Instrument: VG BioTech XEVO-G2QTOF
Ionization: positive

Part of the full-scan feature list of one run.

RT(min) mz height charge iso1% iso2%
7.15 195.992 1.3e2 - - -
7.16 113.017 2.1e2 - - -
7.16 253.220 1.9e2 - - -
7.16 144.984 1.3e2 - - -
7.17 186.956 2.4e2 - - -
7.17 171.141 1.5e2 - - -
7.17 165.127 1.3e2 - - -
7.17 188.955 2.8e2 - - -
7.17 91.504 1.9e2 - - -
7.17 195.996 1.6e2 - - -
7.18 158.003 3.7e2 - - -
7.18 355.100 2.2e2 - - -
7.18 199.990 1.8e2 - - -
7.18 293.203 1.5e2 - - -
7.18 171.148 1.5e2 - - -
7.19 589.220 1.6e2 - - -
7.19 183.136 1.5e2 - - -
7.19 131.532 1.4e2 - - -
7.19 199.985 1.2e2 - - -
7.19 199.171 2.0e2 - - -
7.19 130.011 1.8e2 - - -
7.20 449.106 2.2e2 - - -
7.20 186.980 2.2e2 - - -
7.20 186.951 2.0e2 - - -
7.20 149.131 2.5e2 - - -
7.20 589.197 1.6e2 - - -
7.20 153.126 1.5e2 - - -
7.20 184.986 4.5e2 - - -
7.20 197.151 1.2e2 - - -
7.21 253.215 1.6e2 - - -
7.21 223.992 1.2e2 - - -
7.22 156.989 2.4e2 - - -
7.22 130.962 1.2e2 - - -
7.22 149.931 2.7e2 - - -
7.22 131.533 2.1e2 - - -
7.22 190.959 1.7e2 - - -
7.22 186.955 2.7e2 - - -
7.23 163.033 2.0e2 - - -
7.23 90.504 3.1e2 - - -
7.23 167.143 2.2e2 - - -
7.23 169.981 1.9e2 - - -
7.23 225.185 1.4e2 - - -
7.24 293.206 1.8e2 - - -
7.24 195.995 1.6e2 - - -
7.24 199.168 2.1e2 - - -
7.24 113.015 1.9e2 - - -
7.24 130.007 2.4e2 - - -
7.25 109.101 1.3e2 - - -
7.25 271.224 1.2e2 - - -
7.26 130.964 2.1e2 - - -
7.26 467.240 1.3e2 - - -
7.26 154.990 1.2e2 - - -
7.26 171.149 1.7e2 - - -
7.26 102.033 1.3e2 - - -
7.26 343.290 1.2e2 - - -
7.27 169.977 2.5e2 - - -
7.27 185.151 1.9e2 - - -
7.27 149.926 1.4e2 - - -
7.27 113.018 2.3e2 - - -
7.28 267.195 1.8e2 - - -
7.28 293.213 1.6e2 - - -
7.28 130.966 2.4e2 - - -
7.28 199.171 2.2e2 - - -
7.28 91.500 1.3e2 - - -
7.28 223.985 1.9e2 - - -
7.28 295.228 1.4e2 - - -
7.31 255.195 2.1e2 - - -
7.31 197.153 1.6e2 - - -
7.31 112.519 1.7e2 - - -
7.32 167.146 1.5e2 - - -
7.32 130.970 2.1e2 - - -
7.32 188.959 1.8e2 - - -
7.32 449.106 1.6e2 - - -
7.32 156.995 1.5e2 - - -
7.32 102.034 1.2e2 - - -
7.32 163.041 2.4e2 - - -
7.33 184.990 2.5e2 - - -
7.33 182.983 2.1e2 - - -
7.33 228.269 2.6e2 - - -
7.33 211.169 1.2e2 - - -
7.34 355.100 2.3e2 - - -
7.34 169.974 2.2e2 - - -
7.34 171.150 1.6e2 - - -
7.34 181.162 1.3e2 - - -
7.34 113.017 2.4e2 - - -
7.34 169.980 1.7e2 - - -
7.34 158.002 4.0e2 - - -
7.34 199.166 1.6e2 - - -
7.35 186.956 2.3e2 - - -
7.35 251.205 2.3e2 - - -
7.35 182.965 1.4e2 - - -
7.35 449.113 1.4e2 - - -
7.35 295.222 1.3e2 - - -
7.36 188.954 2.0e2 - - -
7.36 269.215 1.5e2 - - -
7.36 185.152 1.5e2 - - -
7.36 253.217 2.0e2 - - -
7.36 141.980 1.7e2 - - -
7.37 355.104 2.2e2 - - -
7.37 186.979 1.7e2 - - -
7.37 199.987 1.5e2 - - -
7.37 182.985 1.2e2 - - -
7.38 293.209 2.0e2 - - -
7.38 111.521 3.6e2 - - -
7.38 190.956 1.6e2 - - -
7.38 691.374 1.4e2 - - -
7.38 109.521 1.2e2 - - -
7.39 188.958 2.5e2 - - -
7.39 147.933 1.9e2 - - -
7.39 128.954 1.6e2 - - -
7.40 182.962 1.5e2 - - -
7.40 91.508 1.3e2 - - -
7.40 131.533 2.5e2 - - -
7.40 190.958 3.0e2 - - -
7.40 223.992 2.2e2 - - -
7.41 251.202 2.1e2 - - -
7.42 141.985 1.8e2 - - -
7.42 112.521 1.4e2 - - -
7.42 153.128 2.6e2 - - -
7.42 91.503 1.9e2 - - -
7.42 130.052 1.2e2 - - -
7.43 253.218 2.2e2 - - -
7.43 111.522 2.9e2 - - -
7.43 141.982 1.7e2 - - -
7.44 130.964 1.5e2 - - -
7.44 223.987 1.5e2 - - -
7.45 140.996 1.9e2 - - -
7.48 110.020 4.3e2 - - -
7.48 113.016 1.8e2 - - -
7.48 245.079 1.5e2 - - -
7.48 171.138 1.5e2 - - -
7.48 221.977 1.4e2 - - -
7.48 181.156 1.3e2 - - -
7.49 195.995 1.8e2 - - -
7.49 223.098 1.4e2 - - -
7.50 512.301 1.4e2 - - -
7.50 141.955 1.3e2 - - -
7.51 169.978 2.7e2 - - -
7.51 449.219 2.3e2 - - -
7.51 153.127 2.1e2 - - -
7.51 156.991 1.9e2 - - -
7.51 269.207 1.3e2 - - -
7.51 449.105 1.7e2 - - -
7.52 253.220 1.6e2 - - -
7.52 519.247 1.2e2 - - -
7.52 130.965 2.8e2 - - -
7.53 158.004 2.3e2 - - -
7.53 171.139 1.5e2 - - -
7.53 91.505 1.9e2 - - -
7.53 131.533 1.6e2 - - -
7.53 163.149 1.6e2 - - -
7.54 163.036 2.8e2 - - -
7.54 90.507 3.5e2 - - -
7.54 190.960 2.8e2 - - -
7.55 178.992 1.3e2 - - -
7.55 221.972 1.2e2 - - -
7.55 113.016 3.5e2 - - -
7.56 186.953 2.1e2 - - -
7.56 111.517 1.9e2 - - -
7.56 148.060 1.5e2 - - -
7.56 102.033 1.2e2 - - -
7.56 112.521 2.0e2 - - -
7.56 182.985 1.7e2 - - -
7.56 130.050 1.3e2 - - -
7.57 141.986 2.4e2 - - -
7.57 186.984 2.6e2 - - -
7.57 269.210 1.7e2 - - -
7.57 182.962 1.5e2 - - -
7.57 190.955 1.7e2 - - -
7.58 149.929 1.8e2 - - -
7.58 161.133 1.7e2 - - -
7.58 144.982 1.6e2 - - -
7.58 89.507 1.4e2 - - -
7.59 112.517 1.9e2 - - -
7.59 449.111 1.7e2 - - -
7.59 169.979 1.7e2 - - -
7.59 111.982 1.5e2 - - -
7.59 156.987 1.3e2 - - -
7.59 128.950 2.2e2 - - -
7.60 251.202 2.2e2 - - -
7.60 130.005 1.6e2 - - -
7.60 197.155 1.4e2 - - -
7.60 154.992 1.3e2 - - -
7.61 141.983 2.2e2 - - -
7.61 171.148 2.0e2 - - -
7.61 91.504 1.9e2 - - -
7.61 149.021 1.7e2 - - -
7.61 169.975 2.0e2 - - -
7.61 163.147 1.3e2 - - -
7.61 167.144 1.2e2 - - -
7.62 223.987 1.9e2 - - -
7.62 143.038 1.5e2 - - -
7.62 269.214 1.3e2 - - -
7.64 187.113 1.6e2 - - -
7.65 163.041 3.0e2 - - -
7.65 112.519 1.9e2 - - -
7.65 195.993 1.5e2 - - -
7.65 209.155 1.4e2 - - -
7.65 158.004 2.2e2 - - -
7.65 242.285 1.8e2 - - -
7.66 130.964 2.6e2 - - -
7.66 251.198 2.2e2 - - -
7.66 113.017 1.7e2 - - -
7.67 158.001 2.7e2 - - -
7.67 355.104 1.2e2 - - -
7.68 209.062 1.7e2 - - -
7.68 213.186 1.7e2 - - -
7.68 111.522 2.9e2 - - -
7.68 171.148 2.0e2 - - -
7.68 143.958 1.4e2 - - -
7.68 195.997 1.3e2 - - -
7.68 197.151 1.2e2 - - -
7.68 163.039 3.9e2 - - -
7.68 449.107 1.6e2 - - -
7.68 186.957 1.5e2 - - -
7.69 169.977 1.8e2 - - -
7.69 190.959 1.6e2 - - -
7.69 269.214 2.3e2 - - -
7.70 161.131 1.3e2 - - -
7.70 549.146 3.4e2 - - -
7.70 188.958 2.1e2 - - -
7.70 148.061 1.5e2 - - -
7.70 199.166 1.5e2 - - -
7.71 130.010 1.7e2 - - -
7.71 128.949 1.6e2 - - -
7.72 326.592 2.6e2 - - -
7.72 227.200 1.5e2 - - -
7.72 91.508 1.3e2 - - -
7.72 195.993 1.3e2 - - -
7.73 552.226 3.8e2 - - -
7.73 559.665 2.4e2 - - -
7.73 308.114 2.0e2 - - -
7.73 1039.424 1.2e2 - - -
7.74 528.206 3.2e2 - - -
7.74 305.072 1.6e2 - - -
7.74 551.159 1.4e2 - - -
7.74 346.593 1.2e2 - - -
7.75 324.088 4.1e2 - - -
7.75 141.985 2.4e2 - - -
7.75 184.981 2.4e2 - - -
7.75 608.143 1.7e2 - - -
7.75 130.970 1.2e2 - - -
7.77 514.190 2.0e2 - - -
7.77 295.231 2.0e2 - - -
7.77 130.007 1.6e2 - - -
7.80 279.234 1.5e2 - - -
7.80 163.035 2.0e2 - - -
7.80 156.991 1.6e2 - - -
7.81 197.151 1.3e2 - - -
7.81 355.095 1.3e2 - - -
7.81 223.989 2.7e2 - - -
7.81 251.209 1.5e2 - - -
7.82 199.987 1.4e2 - - -
7.82 141.981 2.2e2 - - -
7.82 199.172 2.1e2 - - -
7.82 181.157 1.5e2 - - -
7.83 90.505 3.5e2 - - -
7.83 281.246 1.9e2 - - -
7.83 171.149 1.7e2 - - -
7.83 251.197 1.5e2 - - -
7.83 269.210 1.8e2 - - -
7.83 130.010 1.8e2 - - -
7.83 153.125 1.5e2 - - -
7.83 161.132 1.5e2 - - -
7.85 163.040 2.3e2 - - -
7.85 186.981 2.0e2 - - -
7.85 279.230 1.4e2 - - -
7.85 112.518 2.3e2 - - -
7.85 171.150 2.2e2 - - -
7.86 163.034 2.3e2 - - -
7.86 131.533 2.2e2 - - -
7.86 251.206 1.3e2 - - -
7.86 113.017 2.6e2 - - -
7.86 147.931 2.5e2 - - -
7.86 163.148 1.6e2 - - -
7.86 102.033 1.4e2 - - -
7.87 128.951 1.9e2 - - -
7.87 225.185 1.3e2 - - -
7.88 188.957 3.0e2 - - -
7.88 163.039 2.7e2 - - -
7.88 199.174 2.1e2 - - -
7.88 130.967 1.8e2 - - -
7.88 153.129 1.7e2 - - -
7.89 91.506 1.5e2 - - -
7.89 197.154 1.3e2 - - -
7.89 157.998 2.2e2 - - -
7.89 140.994 1.8e2 - - -
7.89 181.161 1.2e2 - - -
7.90 221.977 1.5e2 - - -
7.91 269.211 2.2e2 - - -
7.91 181.156 1.9e2 - - -
7.91 171.992 1.6e2 - - -
7.91 131.536 1.3e2 - - -
7.91 186.953 1.2e2 - - -
7.91 163.037 3.6e2 - - -
7.91 449.106 1.6e2 - - -
7.91 355.102 1.5e2 - - -
7.91 182.960 1.4e2 - - -
7.91 199.179 1.3e2 - - -
7.92 142.987 1.2e2 - - -
7.92 194.118 2.1e2 - - -
7.92 195.996 1.4e2 - - -
7.93 110.020 3.2e2 - - -
7.93 169.977 3.2e2 - - -
7.93 131.532 2.1e2 - - -
7.93 91.502 1.8e2 - - -
7.93 281.256 1.9e2 - - -
7.93 185.987 1.8e2 - - -
7.96 112.519 2.8e2 - - -
7.96 91.508 1.4e2 - - -
7.96 149.929 1.6e2 - - -
7.97 140.997 1.7e2 - - -
7.97 128.948 2.1e2 - - -
7.97 269.206 1.6e2 - - -
7.98 165.982 1.6e2 - - -
7.98 199.172 1.3e2 - - -
7.98 156.988 2.0e2 - - -
7.98 185.153 1.4e2 - - -
7.98 295.230 1.3e2 - - -
7.99 156.994 1.9e2 - - -
7.99 140.993 1.9e2 - - -
7.99 227.199 1.5e2 - - -
7.99 251.207 1.2e2 - - -
7.99 130.008 2.0e2 - - -
8.00 113.018 3.9e2 - - -
8.00 188.960 1.9e2 - - -
8.00 130.049 1.4e2 - - -
8.00 158.000 3.5e2 - - -
8.00 149.930 2.1e2 - - -
8.00 163.147 1.4e2 - - -
8.00 128.952 1.3e2 - - -
8.01 158.004 3.6e2 - - -
8.01 163.038 3.3e2 - - -
8.01 223.988 2.4e2 - - -
8.01 102.032 1.3e2 - - -
8.02 182.962 1.9e2 - - -
8.02 227.201 1.4e2 - - -
8.02 149.986 1.4e2 - - -
8.02 99.512 1.4e2 - - -
8.02 190.954 1.3e2 - - -
8.03 112.519 2.6e2 - - -
8.03 109.521 1.2e2 - - -
8.03 223.986 2.2e2 - - -
8.03 153.127 1.9e2 - - -
8.03 91.506 1.7e2 - - -
8.03 269.204 1.5e2 - - -
8.03 130.964 1.4e2 - - -
8.03 131.535 1.2e2 - - -
8.04 158.004 2.9e2 - - -
8.04 279.229 1.4e2 - - -
8.04 195.992 1.3e2 - - -
8.04 156.992 1.3e2 - - -
8.04 171.148 1.3e2 - - -
8.05 128.952 1.4e2 - - -
8.05 239.201 1.3e2 - - -
8.05 163.147 1.2e2 - - -
8.05 110.020 3.0e2 - - -
8.06 190.958 2.4e2 - - -
8.06 147.930 1.7e2 - - -
8.06 171.144 1.2e2 - - -
8.06 90.505 4.1e2 - - -
8.06 281.244 2.7e2 - - -
8.06 126.972 1.6e2 - - -
8.06 140.996 1.5e2 - - -
8.06 279.235 1.3e2 - - -
8.07 141.983 3.5e2 - - -
8.07 169.980 2.6e2 - - -
8.07 223.987 2.4e2 - - -
8.07 449.100 1.6e2 - - -
8.07 355.096 1.5e2 - - -
8.07 211.169 1.3e2 - - -
8.07 130.012 1.2e2 - - -
8.07 188.955 2.0e2 - - -
8.07 131.533 2.0e2 - - -
8.07 213.184 1.4e2 - - -
8.07 102.032 1.3e2 - - -
8.08 112.517 2.1e2 - - -
8.08 281.249 2.5e2 - - -
8.08 141.980 1.9e2 - - -
8.08 293.212 1.6e2 - - -
8.08 279.224 1.2e2 - - -
8.09 221.973 1.4e2 - - -
8.09 169.977 1.7e2 - - -
8.09 153.124 1.5e2 - - -
8.10 163.038 3.4e2 - - -
8.10 190.955 1.6e2 - - -
8.10 195.994 1.5e2 - - -
8.10 141.983 2.9e2 - - -
8.11 129.127 4.2e2 - - -
8.13 269.211 1.5e2 - - -
8.13 188.966 1.5e2 - - -
8.13 158.986 1.3e2 - - -
8.14 297.243 1.5e2 - - -
8.14 111.116 1.5e2 - - -
8.14 149.934 1.7e2 - - -
8.14 158.004 1.6e2 - - -
8.14 130.011 1.3e2 - - -
8.14 284.916 1.3e2 - - -
8.15 113.016 2.6e2 - - -
8.15 279.230 1.8e2 - - -
